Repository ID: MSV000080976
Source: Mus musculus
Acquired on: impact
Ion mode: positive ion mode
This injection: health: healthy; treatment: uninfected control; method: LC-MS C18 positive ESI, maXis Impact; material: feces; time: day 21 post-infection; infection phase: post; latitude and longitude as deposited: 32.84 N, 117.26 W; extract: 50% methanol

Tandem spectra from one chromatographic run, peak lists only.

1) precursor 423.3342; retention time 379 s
(149.100,10000)  (150.103,1393)  (189.131,1065)  (149.137,737)  (203.147,588)  (161.138,374)  (121.106,351)  (188.122,323)  (245.155,314)  (175.115,309)  (201.130,308)  (109.106,294)  (119.091,275)  (201.168,275)  (133.106,272)  (423.335,265)  (135.120,247)  (173.138,246)  (145.105,224)  (147.120,217)  (185.137,211)  (405.323,199)  (187.154,196)  (137.100,190)  (107.089,189)  (105.075,172)  (123.122,161)  (204.151,151)

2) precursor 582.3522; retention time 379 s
(146.064,10000)  (192.069,9077)  (355.265,7397)  (174.059,5977)  (356.269,2240)  (193.072,1168)  (147.067,988)  (175.061,808)  (213.167,404)  (245.154,346)  (247.172,300)  (145.105,292)  (337.254,274)  (227.183,255)  (579.807,220)  (357.270,217)  (147.122,201)  (580.314,200)  (128.053,198)  (199.151,187)  (227.148,183)  (259.169,182)  (579.352,179)  (105.075,176)  (273.186,160)  (571.830,160)  (215.183,160)  (255.214,160)

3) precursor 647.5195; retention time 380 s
(279.235,10000)  (297.245,2717)  (261.224,2214)  (280.238,2124)  (243.213,743)  (123.121,621)  (109.105,609)  (95.091,593)  (298.246,499)  (121.106,425)  (137.137,414)  (262.228,404)  (161.137,401)  (135.122,378)  (81.076,345)  (165.132,282)  (147.121,276)  (179.146,269)  (155.111,248)  (151.153,246)  (315.256,227)  (187.151,218)  (645.426,211)  (173.134,208)  (223.172,201)  (93.074,194)  (149.135,167)  (281.239,151)

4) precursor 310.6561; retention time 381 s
(266.036,10000)  (238.043,4331)  (123.050,4302)  (248.023,4160)  (222.049,2467)  (220.031,2432)  (240.060,2327)  (186.028,1565)  (230.013,1367)  (202.022,1196)  (204.037,1130)  (145.105,1082)  (147.121,1033)  (159.122,1007)  (308.262,981)  (105.074,972)  (267.042,954)  (173.137,862)  (119.090,787)  (284.048,787)  (171.120,712)  (213.165,664)  (93.076,616)  (121.106,554)  (149.102,536)  (185.137,497)  (187.153,497)  (199.150,493)

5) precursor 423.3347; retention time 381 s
(149.100,10000)  (189.131,1591)  (123.049,1115)  (150.103,933)  (137.063,676)  (123.122,644)  (145.105,644)  (95.091,641)  (203.148,641)  (109.104,635)  (175.117,581)  (389.306,554)  (119.092,533)  (107.091,480)  (105.073,468)  (147.122,462)  (121.107,411)  (133.104,408)  (149.136,390)  (159.122,390)  (131.089,381)  (187.155,352)  (163.118,349)  (201.164,349)  (175.153,343)  (421.251,304)  (81.075,301)  (151.079,301)

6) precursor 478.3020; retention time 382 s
(306.282,10000)  (149.100,4998)  (307.286,2255)  (189.131,1661)  (475.293,568)  (175.116,487)  (135.121,420)  (191.109,420)  (337.274,412)  (150.104,371)  (190.134,336)  (151.081,303)  (161.138,296)  (203.146,286)  (476.299,273)  (397.274,267)  (109.106,257)  (475.791,257)  (147.121,253)  (441.332,245)  (439.283,241)  (449.261,240)  (294.113,223)  (159.120,212)  (123.123,209)  (431.250,208)  (308.294,202)  (133.105,198)

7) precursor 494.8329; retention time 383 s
(184.077,10000)  (131.075,7109)  (149.100,4993)  (333.243,3691)  (461.290,2419)  (104.113,2345)  (493.312,1787)  (439.323,1576)  (133.093,1532)  (123.122,1395)  (189.132,1210)  (149.136,1185)  (461.795,1185)  (294.116,1086)  (165.095,955)  (479.312,943)  (159.118,837)  (125.002,794)  (201.099,782)  (117.093,775)  (175.138,763)  (203.145,763)  (284.159,763)  (145.103,745)  (103.080,738)  (163.118,707)  (435.254,707)  (161.138,676)

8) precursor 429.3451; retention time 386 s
(411.326,10000)  (147.122,4736)  (145.106,4514)  (412.331,3677)  (165.096,3101)  (159.120,2817)  (303.234,2756)  (255.213,2610)  (173.136,2578)  (107.090,2539)  (133.106,2306)  (227.184,2295)  (199.152,2083)  (105.076,2029)  (161.137,1843)  (157.104,1761)  (119.090,1719)  (213.167,1588)  (131.089,1511)  (187.151,1392)  (109.106,1354)  (254.206,1267)  (79.061,1224)  (149.139,1174)  (175.115,1153)  (95.090,1104)  (215.183,1093)  (149.101,1055)

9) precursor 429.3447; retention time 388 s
(411.328,10000)  (412.331,5337)  (145.104,3474)  (159.123,3374)  (147.120,3369)  (213.168,2979)  (303.237,2668)  (133.105,2563)  (199.154,2529)  (165.094,2510)  (255.212,2477)  (161.138,2233)  (227.182,1962)  (123.120,1823)  (185.134,1731)  (107.091,1671)  (121.105,1631)  (427.321,1565)  (201.168,1512)  (135.121,1493)  (254.207,1433)  (95.090,1367)  (105.074,1295)  (249.191,1261)  (189.165,1255)  (109.106,1241)  (149.138,1229)  (409.309,1208)

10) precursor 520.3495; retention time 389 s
(184.077,10000)  (104.112,2104)  (185.080,684)  (125.004,634)  (502.331,446)  (86.102,432)  (337.276,313)  (258.113,288)  (503.335,171)  (105.115,153)

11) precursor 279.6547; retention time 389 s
(184.078,10000)  (104.112,4648)  (154.946,2457)  (125.004,2451)  (112.996,2427)  (198.972,2408)  (136.936,2400)  (180.961,2205)  (216.983,1924)  (131.006,1814)  (172.956,1622)  (162.950,1619)  (149.017,1533)  (86.103,1354)  (190.966,1192)  (228.983,1183)  (95.091,966)  (118.926,930)  (81.077,927)  (210.971,860)  (246.991,665)  (93.075,579)  (79.061,570)  (107.091,540)  (163.019,540)  (199.981,512)  (185.079,503)  (217.986,503)

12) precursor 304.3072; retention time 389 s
(212.241,10000)  (91.060,9746)  (304.303,8662)  (213.246,1583)  (105.075,501)  (147.119,470)  (107.090,425)  (109.105,368)  (274.127,349)  (119.090,323)  (145.107,295)  (92.064,279)  (149.016,279)

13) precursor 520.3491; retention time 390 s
(184.077,10000)  (104.112,2343)  (125.004,709)  (185.080,665)  (86.102,555)  (502.331,391)  (337.277,327)  (258.114,285)  (105.115,168)  (503.333,121)  (186.082,107)

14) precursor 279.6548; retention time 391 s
(184.077,10000)  (104.112,5869)  (125.005,3457)  (136.936,2900)  (131.007,2715)  (216.982,2627)  (112.995,2622)  (198.972,2539)  (180.961,2043)  (172.956,1960)  (149.019,1909)  (154.945,1584)  (86.102,1318)  (162.950,1227)  (190.965,1173)  (210.971,1169)  (228.984,969)  (139.035,962)  (93.075,933)  (118.926,911)  (240.105,889)  (95.090,871)  (163.019,761)  (166.067,561)  (244.028,532)  (167.049,517)  (105.114,488)  (246.993,470)

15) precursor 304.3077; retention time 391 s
(91.059,10000)  (212.241,9980)  (304.303,7803)  (213.245,1576)  (92.064,1117)  (107.090,952)  (133.105,709)  (93.075,578)  (149.016,570)  (145.105,555)  (135.121,524)  (167.028,424)  (131.007,401)  (105.076,393)  (121.106,339)  (136.122,335)  (165.044,312)  (81.075,308)  (109.105,297)  (113.064,293)

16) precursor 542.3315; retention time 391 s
(483.251,10000)  (104.112,4587)  (184.077,3770)  (484.255,2681)  (146.987,2118)  (337.275,1355)  (367.341,1053)  (109.106,510)  (521.323,421)  (86.102,402)  (123.122,402)  (121.107,384)  (485.254,377)  (133.105,376)  (161.136,367)  (257.231,364)  (123.049,353)  (333.244,323)  (502.330,323)  (213.169,307)  (135.118,305)  (120.085,299)  (201.170,299)  (539.320,299)  (145.106,296)  (540.323,283)  (105.112,281)  (147.049,263)

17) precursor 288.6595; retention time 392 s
(233.086,10000)  (184.076,2103)  (234.089,1755)  (209.083,975)  (218.065,617)  (86.101,612)  (185.083,517)  (125.003,490)  (109.103,475)  (93.074,443)  (237.994,443)  (104.112,432)  (258.010,432)  (95.090,401)

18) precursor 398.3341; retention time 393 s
(85.034,10000)  (339.256,1790)  (135.122,1497)  (144.107,1448)  (396.351,1321)  (147.122,1214)  (107.092,1049)  (109.104,1049)  (159.121,895)  (199.150,884)  (133.107,858)  (149.136,804)  (173.139,719)  (213.169,649)  (123.121,623)  (81.075,596)  (121.105,533)  (161.139,533)  (189.129,527)  (191.113,522)  (83.092,500)  (379.312,495)  (177.171,490)  (203.184,458)  (95.090,442)  (241.199,442)  (119.089,431)  (151.153,421)

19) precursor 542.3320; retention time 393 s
(483.250,10000)  (184.078,3303)  (484.255,3145)  (104.111,2659)  (542.325,1637)  (123.049,1544)  (146.986,1300)  (367.340,1115)  (337.274,1008)  (521.316,919)  (485.256,798)  (421.122,732)  (203.183,688)  (86.102,647)  (149.135,619)  (95.091,616)  (147.048,571)  (147.124,540)  (215.187,526)  (161.138,471)  (333.249,464)  (166.091,461)  (135.122,457)  (120.086,440)  (159.120,433)  (540.333,430)  (109.107,427)  (151.117,409)

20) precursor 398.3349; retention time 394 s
(85.034,10000)  (398.330,7988)  (144.105,1349)  (339.258,1182)  (396.351,963)  (149.100,873)  (189.131,831)  (133.105,749)  (159.121,741)  (121.108,737)  (329.203,726)  (161.138,698)  (145.107,674)  (149.137,671)  (97.108,659)  (95.089,624)  (241.147,612)  (135.122,581)  (173.136,565)  (119.092,562)  (93.076,542)  (107.088,530)  (177.095,519)  (237.223,452)  (187.153,433)  (109.109,429)  (163.151,429)  (215.185,429)

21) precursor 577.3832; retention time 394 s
(383.333,10000)  (141.023,4570)  (257.193,2915)  (384.338,2805)  (401.344,2786)  (271.209,1605)  (365.322,1224)  (109.069,1100)  (159.033,1068)  (97.070,982)  (402.348,849)  (253.198,661)  (203.147,611)  (258.196,580)  (239.183,460)  (366.327,451)  (217.162,446)  (149.100,429)  (385.339,424)  (299.241,392)  (272.211,372)  (229.163,367)  (327.272,341)  (185.135,311)  (215.146,311)  (123.085,311)  (159.120,309)  (259.246,305)

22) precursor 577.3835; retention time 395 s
(383.333,10000)  (141.023,5337)  (384.337,3237)  (257.194,3105)  (401.344,2898)  (271.209,1732)  (109.070,1699)  (97.070,1455)  (365.324,1331)  (159.033,1017)  (203.147,864)  (402.347,814)  (253.199,764)  (258.197,584)  (149.100,532)  (299.240,529)  (147.121,484)  (231.179,480)  (159.121,441)  (217.163,441)  (385.340,409)  (272.211,405)  (123.085,402)  (366.326,394)  (239.182,379)  (229.163,374)  (161.137,372)  (142.027,354)

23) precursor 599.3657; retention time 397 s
(423.326,10000)  (599.357,7539)  (217.035,4932)  (441.336,4607)  (199.025,3887)  (424.328,3142)  (405.316,1857)  (442.341,1458)  (383.333,1409)  (465.335,1055)  (597.336,1006)  (596.835,1005)  (384.337,838)  (163.005,805)  (257.194,682)  (531.293,609)  (385.340,591)  (218.037,546)  (141.023,536)  (181.015,499)  (406.321,461)  (200.029,415)  (597.844,411)  (293.022,371)  (425.330,365)  (466.341,348)  (117.096,346)  (210.049,338)

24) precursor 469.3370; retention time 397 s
(469.331,10000)  (467.313,1442)  (149.101,1357)  (131.075,1248)  (467.281,1151)  (466.315,655)  (150.103,634)  (149.137,581)  (189.132,532)  (104.112,493)  (145.107,479)  (85.033,449)  (107.094,443)  (109.106,443)  (133.105,352)  (165.097,344)  (95.091,341)  (175.122,332)  (93.074,320)  (144.103,314)  (187.154,311)  (240.104,294)  (135.122,288)  (441.222,285)  (175.149,273)  (137.102,267)  (103.081,258)  (173.133,258)

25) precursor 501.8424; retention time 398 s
(131.075,10000)  (499.340,9883)  (499.377,7808)  (468.301,6738)  (468.800,3171)  (117.096,2477)  (103.081,2255)  (173.083,1868)  (469.306,1748)  (175.136,1598)  (195.004,1471)  (500.294,1210)  (230.121,1163)  (201.098,1092)  (233.178,1076)  (147.120,1028)  (89.065,949)  (499.235,949)  (419.192,918)  (419.169,823)  (363.189,767)  (259.139,751)  (133.091,712)  (213.166,712)  (109.106,704)  (159.122,688)  (458.369,681)

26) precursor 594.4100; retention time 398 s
(383.333,10000)  (401.345,3499)  (141.022,3403)  (384.337,2871)  (592.370,2644)  (257.194,2419)  (423.324,1483)  (271.210,1368)  (402.350,1284)  (592.868,1279)  (159.033,1054)  (503.188,1036)  (591.374,1012)  (400.364,956)  (197.085,828)  (97.070,757)  (365.322,740)  (217.036,647)  (585.845,603)  (109.070,598)  (556.355,578)  (385.342,562)  (418.370,559)  (441.338,529)  (203.148,473)  (586.353,473)  (149.136,392)  (185.136,388)

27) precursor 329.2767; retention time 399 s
(95.091,10000)  (109.105,7119)  (121.105,5815)  (81.076,5811)  (107.091,4558)  (135.121,4011)  (161.137,3345)  (93.074,3171)  (261.225,3064)  (123.121,2961)  (119.090,2759)  (147.122,2705)  (279.236,2583)  (173.134,2502)  (145.105,2380)  (149.137,2263)  (131.090,2128)  (133.104,1996)  (159.122,1918)  (105.074,1761)  (155.111,1722)  (79.060,1591)  (91.059,1531)  (139.116,1484)  (67.060,1434)  (137.137,1384)  (163.151,1284)  (243.214,1182)

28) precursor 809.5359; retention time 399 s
(809.525,10000)  (131.075,455)  (737.504,429)  (738.508,142)  (132.077,98)  (351.256,82)  (117.096,78)  (483.309,74)  (189.116,64)  (103.080,61)  (806.578,57)

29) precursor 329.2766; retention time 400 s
(95.091,10000)  (109.106,9634)  (81.076,6724)  (135.121,4636)  (121.105,4285)  (161.136,3630)  (107.090,3477)  (123.121,3376)  (119.091,3115)  (279.236,2878)  (133.106,2756)  (261.225,2600)  (93.075,2573)  (173.133,2542)  (149.138,2355)  (145.106,2255)  (131.090,2128)  (147.121,2084)  (105.075,2075)  (67.061,2070)  (79.060,1831)  (155.112,1804)  (91.060,1652)  (163.153,1621)  (83.091,1403)  (243.214,1311)  (97.106,1219)  (175.151,1193)

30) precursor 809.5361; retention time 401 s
(809.524,10000)  (131.075,472)  (737.503,408)  (738.513,139)  (132.078,127)  (483.310,117)  (103.081,81)  (351.254,68)  (117.097,54)

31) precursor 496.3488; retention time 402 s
(184.077,10000)  (104.112,2036)  (185.080,715)  (125.004,668)  (313.277,480)  (478.331,455)  (86.102,421)  (258.114,312)  (479.330,174)  (314.280,139)  (105.116,125)

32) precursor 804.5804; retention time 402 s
(131.075,10000)  (189.116,1521)  (103.080,1212)  (117.095,1048)  (804.570,961)  (175.137,734)  (737.503,648)  (247.157,641)  (132.078,599)  (305.197,270)  (233.176,266)  (351.255,160)  (190.119,153)  (363.244,141)  (171.104,122)  (104.084,121)  (787.535,118)  (219.159,114)  (248.158,114)

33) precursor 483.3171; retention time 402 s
(481.329,10000)  (308.297,5288)  (309.301,2698)  (149.100,1008)  (189.131,699)  (423.333,599)  (333.246,416)  (441.337,411)  (481.224,323)  (159.119,295)  (411.361,290)  (184.078,254)  (310.307,247)  (123.122,242)  (411.326,240)  (151.081,231)  (446.285,228)  (175.138,226)  (480.283,221)  (175.119,219)  (327.202,216)  (214.173,214)  (480.315,207)  (464.336,200)  (133.108,197)  (161.136,197)  (465.310,193)  (131.088,188)

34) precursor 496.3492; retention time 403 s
(184.077,10000)  (104.112,2391)  (125.005,757)  (185.080,658)  (86.102,632)  (313.277,459)  (478.330,375)  (258.113,260)  (479.335,167)  (105.115,138)  (314.279,121)  (166.066,100)

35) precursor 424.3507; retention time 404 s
(424.345,10000)  (85.034,5156)  (149.100,2700)  (144.106,2236)  (335.192,1938)  (122.031,1591)  (353.203,1277)  (189.168,1152)  (133.106,1148)  (95.091,884)  (189.131,884)  (147.120,878)  (151.080,785)  (161.137,739)  (109.106,707)  (119.088,641)  (164.041,551)  (105.074,529)  (135.122,485)  (123.120,475)  (336.194,458)  (81.076,451)  (231.178,450)  (263.239,429)  (354.210,409)  (317.187,400)  (203.181,395)  (93.075,388)

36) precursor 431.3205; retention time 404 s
(149.101,10000)  (145.064,6548)  (106.054,3362)  (189.132,3267)  (175.117,1858)  (147.121,1840)  (95.091,1702)  (135.120,1642)  (203.146,1624)  (163.074,1479)  (280.270,1462)  (255.210,1216)  (411.327,1193)  (119.090,1168)  (133.105,1157)  (109.106,1151)  (429.302,1072)  (121.106,1055)  (149.135,1042)  (116.042,977)  (150.106,977)  (159.122,929)  (199.152,917)  (165.094,911)  (97.107,881)  (395.299,875)  (173.137,821)  (135.085,815)

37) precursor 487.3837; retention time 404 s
(484.349,10000)  (485.351,3955)  (423.330,468)  (441.348,388)  (95.089,362)  (147.117,347)  (485.280,335)  (119.091,311)  (149.100,311)  (131.092,294)  (107.091,277)  (442.339,269)  (89.067,264)  (135.125,247)  (483.351,240)  (484.256,240)  (173.133,238)  (165.093,223)  (143.089,221)  (157.105,221)  (313.273,218)  (161.136,213)  (159.116,211)  (177.096,194)  (145.105,192)  (225.135,189)  (129.074,184)

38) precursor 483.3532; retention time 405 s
(481.331,10000)  (308.298,5000)  (309.302,1652)  (189.133,644)  (149.102,534)  (397.279,454)  (441.334,438)  (232.155,405)  (149.138,352)  (411.362,344)  (463.281,330)

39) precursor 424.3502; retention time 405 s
(149.100,10000)  (424.344,6426)  (85.034,5459)  (189.131,3232)  (335.191,2703)  (353.203,1442)  (175.116,1197)  (203.146,1185)  (144.106,933)  (122.031,930)  (189.169,854)  (121.105,847)  (150.105,817)  (317.183,761)  (161.137,759)  (119.089,678)  (135.121,670)  (147.122,670)  (109.105,637)  (190.137,616)  (151.080,587)  (123.121,546)  (95.091,529)  (93.075,515)  (203.184,508)  (257.192,490)  (201.128,475)  (163.151,461)

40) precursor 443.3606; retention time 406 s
(149.101,10000)  (165.095,6553)  (189.132,4802)  (425.346,1815)  (203.147,1547)  (151.078,1438)  (175.116,1400)  (191.112,1259)  (150.103,1234)  (190.133,1085)  (121.109,913)  (145.105,880)  (109.104,844)  (135.121,841)  (159.120,803)  (107.091,757)  (95.091,708)  (161.137,690)  (426.349,679)  (147.120,665)  (423.329,645)  (441.301,634)  (166.100,618)  (213.166,616)  (171.120,586)  (227.180,568)  (149.137,555)  (119.090,526)

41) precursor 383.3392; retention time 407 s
(157.105,10000)  (145.105,8740)  (159.121,8394)  (147.122,6318)  (133.106,4453)  (365.324,4207)  (81.075,4128)  (135.121,3738)  (107.090,3589)  (95.090,3306)  (161.136,3235)  (105.075,3228)  (131.090,3181)  (199.152,3154)  (173.137,3147)  (121.105,2798)  (171.121,2722)  (149.136,2554)  (109.107,2477)  (143.090,2477)  (213.165,2445)  (185.135,2417)  (119.090,2074)  (281.231,2064)  (175.153,1842)  (163.152,1747)  (93.075,1709)  (383.335,1693)

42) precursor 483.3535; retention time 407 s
(483.347,10000)  (481.329,1132)  (308.297,238)  (309.301,104)  (149.102,75)  (121.104,60)

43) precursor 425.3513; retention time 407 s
(149.101,10000)  (189.131,4553)  (85.034,2438)  (309.259,1411)  (150.105,1248)  (175.116,1170)  (355.264,1129)  (147.125,1044)  (213.166,935)  (145.105,911)  (203.146,765)  (119.091,698)  (133.105,674)  (121.105,600)  (310.265,581)  (190.133,552)  (163.117,483)  (149.136,479)  (191.111,472)  (161.138,468)  (353.201,452)  (201.130,448)  (151.080,442)  (335.195,413)  (173.137,411)  (109.105,407)  (122.032,405)  (137.136,398)

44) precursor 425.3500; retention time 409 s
(149.100,10000)  (189.131,4028)  (309.258,1672)  (145.105,1592)  (150.104,1377)  (85.035,1328)  (355.217,1189)  (203.149,1170)  (175.113,1151)  (425.345,1014)  (109.106,969)  (337.207,920)  (355.267,730)  (135.122,717)  (121.106,714)  (159.122,711)  (165.094,709)  (147.120,703)  (369.284,698)  (107.090,679)  (144.106,676)  (161.137,660)  (133.104,644)  (201.130,644)  (123.120,630)  (190.134,623)  (356.270,593)  (310.266,585)

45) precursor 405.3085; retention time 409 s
(309.260,10000)  (355.265,4971)  (145.106,4780)  (149.138,2698)  (369.280,2605)  (199.151,2349)  (337.254,2349)  (107.090,2319)  (213.168,2004)  (215.182,1915)  (159.123,1827)  (165.097,1702)  (356.269,1631)  (149.101,1477)  (147.122,1465)  (403.290,1453)  (201.170,1328)  (227.181,1323)  (310.261,1276)  (121.105,1263)  (157.105,1257)  (109.106,1251)  (161.137,1246)  (189.133,1174)  (133.105,1133)  (373.274,1056)  (105.076,1044)  (185.135,991)

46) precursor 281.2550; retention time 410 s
(95.090,10000)  (81.076,6602)  (109.106,6484)  (133.106,4229)  (83.091,4221)  (119.090,4204)  (147.121,4111)  (135.121,4011)  (107.091,3679)  (97.106,3579)  (93.075,3367)  (121.106,3325)  (105.075,3044)  (149.137,2327)  (175.152,2203)  (123.120,2166)  (79.060,1968)  (161.137,1815)  (67.060,1743)  (245.230,1700)  (69.077,1672)  (163.152,1569)  (91.059,1498)  (97.070,1368)  (151.116,1309)  (123.085,1128)  (137.101,1013)  (111.084,977)

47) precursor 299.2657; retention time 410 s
(95.091,10000)  (109.106,6157)  (81.075,5610)  (121.106,4287)  (133.106,4131)  (83.091,4060)  (93.075,3977)  (97.106,3701)  (107.090,3562)  (135.121,3491)  (147.122,3315)  (119.090,3274)  (149.137,2878)  (161.137,2654)  (69.076,2524)  (123.121,2394)  (105.075,2386)  (91.059,2164)  (163.152,1692)  (175.151,1678)  (79.060,1543)  (263.241,1417)  (97.070,1366)  (137.101,1296)  (111.086,1221)  (111.123,1211)  (189.169,1170)  (67.061,1158)

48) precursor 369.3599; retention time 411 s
(369.355,10000)  (109.106,8892)  (135.121,8638)  (149.137,8076)  (95.090,7266)  (121.106,6470)  (161.137,6309)  (189.167,6274)  (175.153,6250)  (147.121,5835)  (107.091,5439)  (163.152,5176)  (133.106,4294)  (215.183,4290)  (123.122,4197)  (137.137,4001)  (203.183,3960)  (205.198,3413)  (201.167,3210)  (177.167,3074)  (229.199,2844)  (217.199,2795)  (119.090,2578)  (243.215,2502)  (81.076,2480)  (257.228,2450)  (93.075,2258)  (97.106,2063)

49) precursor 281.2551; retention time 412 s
(95.090,10000)  (81.076,7070)  (109.106,6655)  (133.105,5312)  (93.076,4255)  (83.091,4177)  (97.106,4148)  (119.089,4102)  (107.091,3943)  (147.122,3865)  (105.075,3782)  (91.059,3474)  (121.106,3440)  (135.122,3271)  (69.077,3035)  (123.121,2913)  (161.136,2805)  (79.060,2375)  (163.153,1819)  (149.136,1744)  (137.102,1676)  (175.150,1578)  (245.229,1439)  (97.069,1392)  (67.060,1230)  (151.117,1184)  (189.164,1083)  (263.238,1080)

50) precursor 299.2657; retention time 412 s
(95.091,10000)  (81.076,5596)  (121.106,4541)  (109.106,4478)  (135.122,4426)  (107.090,4294)  (133.106,4187)  (147.122,3999)  (83.091,3545)  (149.137,2817)  (93.075,2717)  (97.106,2615)  (161.136,2539)  (119.090,2268)  (163.152,2208)  (97.070,1886)  (91.060,1840)  (175.152,1838)  (79.060,1741)  (105.074,1740)  (123.122,1716)  (69.076,1648)  (67.061,1460)  (263.241,1328)  (137.101,1250)  (189.167,1119)  (137.136,1117)  (245.228,1080)

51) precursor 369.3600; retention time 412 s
(149.137,10000)  (95.091,9106)  (121.106,8969)  (135.122,8790)  (109.106,8724)  (189.167,8075)  (107.091,7557)  (163.152,6668)  (203.183,6281)  (147.121,6129)  (161.136,5605)  (81.075,5461)  (133.107,5333)  (119.089,5131)  (215.183,4834)  (123.121,4776)  (175.153,4678)  (201.169,4228)  (137.137,4040)  (177.166,3882)  (229.198,3626)  (257.230,3353)  (205.198,3222)  (105.075,3113)  (190.989,2903)  (217.197,2835)  (83.091,2736)  (191.183,2583)
